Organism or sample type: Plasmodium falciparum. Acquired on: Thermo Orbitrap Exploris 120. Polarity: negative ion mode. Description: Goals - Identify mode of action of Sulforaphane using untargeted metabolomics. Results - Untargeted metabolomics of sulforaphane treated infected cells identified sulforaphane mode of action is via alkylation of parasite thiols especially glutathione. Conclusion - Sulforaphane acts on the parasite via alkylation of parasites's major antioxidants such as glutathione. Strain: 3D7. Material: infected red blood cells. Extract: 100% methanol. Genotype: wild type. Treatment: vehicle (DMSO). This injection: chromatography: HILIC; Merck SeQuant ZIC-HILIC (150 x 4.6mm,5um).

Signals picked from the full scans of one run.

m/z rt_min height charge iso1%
483.213 8.56 9.2e4 - -
529.299 8.56 8.3e4 - -
275.047 8.56 7.8e4 - -
512.203 8.56 7.6e4 - -
708.260 8.56 7.4e4 - -
283.256 8.56 6.5e4 - -
917.602 8.58 4.5e5 1 24
190.583 8.58 1.5e5 - -
534.235 8.58 1.5e5 - -
203.067 8.58 1.1e5 - -
689.467 8.58 1.0e5 - -
554.250 8.58 9.7e4 - -
607.347 8.58 9.2e4 - -
371.066 8.58 8.1e4 - -
831.360 8.58 8.0e4 - -
259.073 8.59 5.2e5 1 10
411.056 8.59 1.9e5 - -
74.025 8.59 1.5e5 - -
471.177 8.59 1.3e5 - -
354.170 8.59 8.5e4 - -
101.734 8.61 1.2e5 - -
675.267 8.61 1.0e5 - -
847.655 8.61 7.2e4 - -
642.254 8.61 6.8e4 - -
821.575 8.62 1.8e5 - -
426.135 8.62 9.5e4 - -
157.051 8.64 2.5e5 - -
784.150 8.64 1.9e5 1 27
296.136 8.64 1.1e5 - -
849.606 8.64 8.9e4 - -
463.198 8.64 8.4e4 - -
140.072 8.64 7.7e4 - -
93.020 8.64 7.4e4 - -
591.257 8.64 6.4e4 - -
593.261 8.65 1.2e5 1 32
309.170 8.65 6.4e4 - -
399.250 8.67 2.5e5 - -
316.151 8.67 1.9e5 - -
598.381 8.67 1.7e5 1 37
221.155 8.67 1.4e5 - -
404.155 8.67 1.2e5 - -
846.587 8.67 7.1e4 - -
215.092 8.67 6.9e4 - -
713.474 8.68 6.2e5 1 45
305.216 8.68 4.7e5 1 18
131.091 8.68 3.0e5 - -
164.035 8.68 1.6e5 - -
389.270 8.68 9.0e4 - -
381.203 8.68 8.8e4 - -
836.544 8.68 6.9e4 - -
279.180 8.70 7.2e4 - -
531.255 8.70 6.9e4 - -
261.138 8.70 6.6e4 - -
745.543 8.71 2.2e5 - -
292.203 8.71 1.8e5 - -
159.077 8.71 8.0e4 - -
766.540 8.71 7.0e4 - -
822.584 8.71 6.8e4 - -
144.030 8.73 5.8e5 - -
126.020 8.73 3.0e5 - -
396.189 8.73 1.2e5 - -
82.030 8.73 6.6e4 - -
127.076 8.74 1.7e5 - -
353.158 8.74 1.3e5 - -
983.720 8.74 1.0e5 - -
874.674 8.74 9.9e4 - -
835.534 8.74 9.5e4 - -
956.692 8.76 2.0e5 1 38
771.568 8.76 1.0e5 - -
864.569 8.76 8.4e4 - -
192.083 8.76 6.5e4 - -
143.916 8.77 1.4e5 - -
716.474 8.77 9.0e4 - -
533.253 8.77 7.3e4 - -
773.486 8.77 7.1e4 - -
718.488 8.77 6.5e4 - -
437.168 8.79 6.0e5 1 24
233.078 8.79 4.4e5 - -
596.367 8.79 2.2e5 1 33
548.312 8.79 6.9e4 - -
119.035 8.80 1.2e5 - -
363.120 8.80 1.1e5 - -
849.571 8.80 6.7e4 1 64
795.433 8.82 3.3e5 1 37
194.906 8.82 2.2e5 - -
663.426 8.82 1.0e5 - -
567.270 8.82 1.0e5 - -
759.559 8.82 9.4e4 - -
677.443 8.82 8.4e4 - -
787.533 8.82 8.3e4 - -
503.352 8.82 7.7e4 - -
618.391 8.82 7.5e4 - -
93.020 8.82 6.8e4 - -
587.231 8.82 6.7e4 - -
955.689 8.83 3.2e5 - -
490.306 8.83 3.1e5 - -
715.470 8.83 2.4e5 - -
81.059 8.83 1.9e5 - -
589.328 8.83 1.5e5 - -
82.616 8.83 1.1e5 - -
